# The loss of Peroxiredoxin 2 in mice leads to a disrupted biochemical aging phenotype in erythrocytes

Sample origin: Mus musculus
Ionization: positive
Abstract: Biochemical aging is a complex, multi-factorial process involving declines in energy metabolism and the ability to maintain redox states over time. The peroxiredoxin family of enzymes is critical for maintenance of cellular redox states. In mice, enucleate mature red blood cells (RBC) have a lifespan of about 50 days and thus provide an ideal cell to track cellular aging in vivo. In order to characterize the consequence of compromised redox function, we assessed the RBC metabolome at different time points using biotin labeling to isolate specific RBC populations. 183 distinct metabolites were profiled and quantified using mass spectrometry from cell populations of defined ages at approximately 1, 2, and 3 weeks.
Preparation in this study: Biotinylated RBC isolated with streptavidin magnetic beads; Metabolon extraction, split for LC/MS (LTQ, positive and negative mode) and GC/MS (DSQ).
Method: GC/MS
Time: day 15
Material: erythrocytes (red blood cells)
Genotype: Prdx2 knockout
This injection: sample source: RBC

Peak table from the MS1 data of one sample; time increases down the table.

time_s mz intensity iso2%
1021 280.3 1.1e5 -
1021 204.7 1.1e5 -
1021 118.7 6.0e4 -
1021 339.3 6.7e4 -
1021 266.1 5.7e4 -
1021 179.1 7.7e4 -
1021 145.2 9.4e4 -
1021 202.9 5.7e4 -
1022 189.4 5.9e4 -
1022 324.5 8.1e4 -
1022 132.2 6.8e4 -
1022 311.1 6.3e4 -
1022 190.7 2.1e5 -
1022 249.0 9.1e4 -
1023 119.0 9.8e4 -
1023 163.1 8.9e4 -
1023 431.1 6.6e4 -
1024 149.1 8.8e4 -
1024 429.2 2.0e5 -
1024 117.1 6.1e4 -
1024 146.5 1.6e5 -
1024 328.0 6.9e4 -
1024 401.1 6.9e4 -
1025 295.1 8.8e4 -
1025 71.9 7.3e4 -
1025 77.0 7.2e4 -
1025 340.7 2.2e5 -
1025 162.6 6.9e4 -
1025 190.3 7.5e4 -
1025 253.2 6.8e4 -
1025 145.2 9.1e4 -
1025 131.3 8.9e4 -
1025 430.1 8.8e4 -
1026 205.5 1.7e5 -
1026 78.0 6.8e4 -
1026 118.7 6.2e4 -
1026 95.3 8.5e4 -
1026 326.0 7.9e4 -
1026 280.5 1.2e5 -
1026 117.1 8.1e4 -
1026 188.8 6.7e4 -
1026 279.1 6.4e4 -
1026 252.9 5.8e4 -
1027 266.1 8.4e4 -
1027 203.2 7.2e4 -
1027 339.3 6.7e4 -
1027 146.0 8.0e4 -
1027 429.7 6.5e4 -
1028 340.5 1.6e5 -
1028 265.0 1.3e5 -
1028 131.1 6.1e4 -
1028 326.2 6.3e4 -
1028 145.0 6.7e4 -
1028 204.0 6.3e4 -
1029 251.1 1.1e5 -
1029 134.1 6.7e4 -
1029 399.1 5.7e4 -
1029 338.9 6.5e4 -
1029 267.1 1.6e5 -
1029 97.1 6.1e4 -
1030 205.3 1.3e5 -
1030 132.5 8.7e4 -
1030 95.6 1.2e5 -
1030 430.1 1.2e5 -
1030 218.8 6.5e4 -
1030 165.0 6.3e4 -
1030 268.1 6.2e4 -
1030 400.7 5.9e4 -
1030 135.3 5.9e4 -
1030 96.3 1.3e5 -
1030 415.1 9.4e4 -
1031 148.1 1.0e5 -
1031 357.1 7.8e4 -
1031 210.1 6.5e4 -
1031 431.1 5.9e4 -
1031 340.3 1.0e5 -
1031 329.0 7.2e4 -
1031 204.9 1.0e5 -
1031 59.1 9.8e4 -
1031 324.5 7.1e4 -
1031 190.2 6.8e4 -
1032 279.3 6.0e4 -
1032 355.1 1.4e5 -
1032 149.2 7.6e4 -
1032 103.1 6.9e4 -
1032 194.1 9.1e4 -
1033 223.1 6.1e4 -
1033 280.0 8.1e4 -
1033 132.1 6.7e4 -
1033 269.2 6.6e4 -
1033 266.6 6.0e4 -
1033 357.4 5.7e4 -
1033 72.0 7.7e4 -
1033 97.3 6.2e4 -
1034 220.3 5.9e4 -
1034 69.1 6.6e4 -
1034 252.3 5.9e4 -
1034 204.5 9.5e4 -
1035 210.2 8.8e4 -
1035 131.1 9.4e4 -
1035 163.3 7.1e4 -
1035 239.1 6.1e4 -
1035 249.1 9.6e4 -
1035 190.5 8.3e4 -
1035 339.9 7.7e4 -
1035 135.1 7.4e4 -
1035 77.0 5.8e4 -
1036 203.9 7.8e4 -
1036 356.1 8.9e4 -
1036 119.0 6.8e4 -
1036 251.2 5.8e4 -
1036 253.1 7.5e4 -
1036 192.1 1.2e5 -
1036 145.5 9.5e4 -
1036 103.0 7.3e4 -
1036 163.0 7.1e4 -
1036 194.2 6.5e4 -
1036 285.1 6.4e4 -
1037 96.7 8.5e4 -
1037 325.9 1.1e5 -
1037 132.5 8.7e4 -
1037 328.1 8.0e4 -
1037 401.1 9.3e4 -
1037 55.1 6.5e4 -
1037 279.8 6.1e4 -
1038 71.9 1.5e5 -
1038 148.1 1.2e5 -
1038 76.4 6.3e4 -
1038 134.3 6.6e4 -
1038 223.1 6.0e4 -
1038 248.8 9.9e4 -
1038 324.5 6.0e4 -
1039 357.2 6.9e4 -
1039 135.1 8.0e4 -
1039 415.1 7.7e4 -
1039 190.3 7.5e4 -
1040 339.4 5.7e4 -
1040 146.6 1.5e5 -
1040 77.0 7.6e4 -
1040 132.7 1.4e5 -
1040 119.0 8.2e4 -
1041 146.2 1.2e5 -
1041 283.0 1.1e5 -
1041 204.4 1.1e5 -
1041 163.1 6.3e4 -
1041 223.1 8.9e4 -
1041 328.1 6.6e4 -
1041 416.2 6.1e4 -
1041 72.3 1.8e5 -
1041 102.9 5.8e4 -
1042 251.0 9.2e4 -
1042 134.2 6.5e4 -
1042 266.1 6.0e4 -
1042 205.2 1.7e5 -
1042 280.4 1.3e5 -
1042 131.1 7.3e4 -
1042 205.0 1.2e5 -
1042 428.8 1.1e5 -
1042 190.2 9.3e4 -
1042 81.2 5.9e4 -
1043 206.0 2.5e5 -
1043 96.9 1.2e5 -
1043 295.2 6.3e4 -
1043 71.7 7.2e4 -
1043 161.1 7.2e4 -
1043 95.1 5.9e4 -
1043 337.0 5.7e4 -
1043 310.6 1.4e5 -
1043 312.3 1.2e5 -
1043 264.9 1.1e5 -
1043 133.1 2.3e5 -
1043 188.9 6.4e4 -
1044 149.1 1.1e5 -
1044 115.1 6.1e4 -
1044 210.2 8.5e4 -
1044 129.2 7.9e4 -
1044 401.1 7.4e4 -
1044 71.1 6.9e4 -
1044 194.3 6.2e4 -
1044 431.3 5.7e4 -
1044 328.1 9.3e4 -
1044 192.1 9.0e4 -
1044 279.6 8.2e4 -
1044 222.2 7.9e4 -
1044 327.0 1.5e5 -
1044 356.1 8.4e4 -
1044 69.1 5.8e4 -
1044 160.8 5.7e4 -
1044 203.4 6.1e4 -
1045 205.5 1.7e5 -
1045 430.1 1.1e5 27
1045 279.9 8.6e4 -
1045 145.1 7.7e4 -
1045 417.3 6.2e4 -
1045 249.0 1.0e5 -
1045 354.2 7.4e4 -
1045 134.2 5.8e4 -
1045 78.0 5.7e4 -
1046 72.3 2.1e5 -
1046 146.3 8.9e4 -
1046 221.2 1.8e5 -
1046 343.1 1.2e5 -
1047 340.5 1.7e5 -
1047 117.0 5.7e4 -
1047 146.2 9.8e4 -
1047 266.1 6.1e4 -
1047 194.1 8.3e4 -
1047 325.0 1.7e5 -
1047 190.4 9.8e4 -
1047 283.5 8.1e4 -
1047 135.1 7.8e4 -
1047 197.2 5.9e4 -
1048 163.1 7.1e4 -
1048 189.1 6.3e4 -
1048 430.3 1.0e5 -
1048 355.1 1.5e5 -
1048 326.0 1.1e5 -
1048 77.0 7.4e4 -
1048 95.2 7.1e4 -
1048 129.0 6.1e4 -
1048 134.7 5.7e4 -
1048 96.7 8.4e4 -
1048 203.3 8.2e4 -
1049 429.1 1.8e5 -
1049 146.2 1.1e5 -
1049 265.1 1.4e5 -
1049 72.1 1.1e5 -
1049 431.1 6.6e4 -
1049 339.9 6.6e4 -
1049 134.2 9.1e4 -
1049 210.1 7.4e4 -
1050 132.0 5.8e4 -
1050 280.3 8.8e4 -
1050 269.3 7.9e4 -
1050 328.1 6.4e4 -
1050 189.1 6.0e4 -
1050 503.2 8.0e4 -
1050 223.1 6.3e4 -
1051 135.1 1.2e5 20
1051 96.3 1.4e5 -
1051 428.7 8.6e4 -
1051 339.1 6.1e4 -
1051 219.3 5.8e4 -
1052 343.1 1.1e5 -
1052 326.1 8.7e4 -
1052 268.1 5.9e4 -
1052 95.3 1.1e5 -
1052 131.2 9.7e4 -
1052 177.1 1.2e5 -
1052 415.1 1.1e5 -
1052 295.3 6.9e4 -
1052 78.2 6.8e4 -
1053 340.4 9.5e4 -
1053 329.0 6.8e4 -
1053 328.1 5.7e4 -
1053 97.1 7.4e4 -
1054 205.3 1.7e5 -
1054 71.5 6.3e4 -
1054 119.2 6.0e4 -
1054 269.0 5.7e4 -
1054 356.1 5.8e4 -
1054 219.2 6.2e4 -
1055 119.0 8.7e4 -
1055 163.1 8.0e4 -
1055 194.2 6.7e4 -
1055 280.1 9.5e4 -
1055 430.0 9.0e4 -
1055 131.1 6.6e4 -
1055 249.1 1.3e5 -
1055 56.1 6.0e4 -
1056 503.1 6.8e4 -
1056 190.5 1.1e5 -
1056 132.4 8.1e4 -
1056 93.2 5.8e4 -
1056 222.2 6.6e4 -
1057 146.6 2.0e5 -
1057 192.1 1.3e5 -
1057 71.9 6.7e4 -
1057 265.4 6.9e4 -
1057 203.2 6.3e4 -
1058 340.1 7.9e4 -
1058 221.9 7.1e4 -
1058 96.7 6.8e4 -
1058 135.2 7.6e4 -
1058 324.7 9.1e4 -
1058 268.1 7.5e4 -
1058 343.3 7.2e4 -
1059 266.2 8.3e4 -
1059 325.1 1.6e5 -
1059 430.2 7.8e4 -
1059 197.2 7.2e4 -
1059 431.4 6.5e4 -
1059 339.0 6.3e4 -
1059 401.1 5.7e4 -
1059 205.1 1.4e5 -
1059 429.7 6.4e4 -
1060 206.0 2.3e5 -
1060 190.0 8.2e4 -
1060 132.2 8.0e4 -
1060 149.1 7.7e4 -
1061 117.2 7.4e4 -
1061 269.0 6.2e4 -
1061 57.2 5.7e4 -
1061 264.8 8.5e4 -
1061 431.1 6.7e4 -
1062 59.1 9.2e4 -
1062 116.9 6.3e4 -
1062 250.3 5.9e4 -
1062 105.0 5.7e4 -
1062 429.1 1.7e5 -
1062 268.0 6.9e4 -
1062 340.5 1.6e5 -
1062 96.7 1.1e5 -
1063 132.6 1.6e5 -
1063 265.1 1.6e5 -
1063 210.1 9.4e4 -
1063 145.7 6.9e4 -
1063 222.3 5.9e4 -
1063 280.4 1.8e5 -
1063 203.2 6.7e4 -
1063 179.1 5.7e4 -
1063 146.4 9.9e4 -
1064 192.1 1.0e5 -
1064 253.1 6.4e4 -
1064 80.9 5.9e4 -
1064 103.1 5.9e4 -
1064 431.0 6.3e4 -
1064 430.1 6.3e4 -
1064 355.9 6.3e4 -
1065 280.0 8.8e4 -
1065 194.2 6.8e4 -
1065 119.0 8.2e4 -
1065 205.4 1.2e5 -
1065 87.0 6.6e4 -
1066 430.0 6.5e4 -
1066 197.1 7.5e4 -
1066 279.3 6.9e4 -
1066 189.0 6.7e4 -
1066 339.8 7.0e4 -
1066 399.1 6.5e4 -
1067 77.1 8.3e4 -
1067 55.2 6.7e4 -
1067 190.8 2.1e5 -
1067 132.6 1.7e5 -
1067 146.5 1.0e5 -
1067 430.8 8.2e4 -
1067 356.2 6.7e4 -
1067 78.1 6.3e4 -
1067 177.1 1.2e5 -
1067 161.1 6.0e4 -
1067 205.0 1.2e5 -
1067 121.1 7.1e4 -
1068 279.7 8.2e4 -
1068 204.3 8.1e4 -
1068 251.0 6.9e4 -
1068 294.8 5.9e4 -
1068 97.0 1.1e5 -
1068 428.9 9.6e4 -
1068 268.2 7.5e4 -
1068 222.4 5.8e4 -
1069 324.5 8.1e4 -
1069 194.7 7.4e4 -
1069 131.2 7.1e4 -
1069 279.4 6.1e4 -
1069 265.1 1.3e5 -
1069 190.3 7.6e4 -
1069 145.1 6.7e4 -
1069 415.1 7.6e4 -
1069 176.5 5.8e4 -
1070 268.1 7.3e4 -
1070 59.1 8.3e4 -
1070 71.2 5.7e4 -
1070 280.6 2.2e5 -
1070 325.0 1.5e5 -
1070 340.4 1.3e5 -
1070 135.1 1.1e5 -
1070 264.5 6.3e4 -
1070 399.0 6.1e4 -
1072 146.7 2.5e5 -
1072 210.3 6.3e4 -
1072 427.3 5.8e4 -
1072 72.4 1.7e5 -
1072 295.2 6.3e4 -
1072 205.7 1.7e5 -
1072 134.0 6.8e4 -
1072 146.3 8.3e4 -
1073 249.0 8.9e4 -
1073 265.0 8.3e4 -
1073 105.0 7.0e4 -
1073 115.1 5.7e4 -
1073 325.1 1.6e5 -
1073 177.1 8.6e4 -
1073 324.0 7.0e4 -
1074 401.0 9.9e4 -
1074 280.6 1.3e5 -
1074 71.6 5.8e4 -
1074 326.0 9.0e4 -
1074 118.7 7.0e4 -
1075 266.3 7.8e4 -
1075 220.7 1.6e5 25
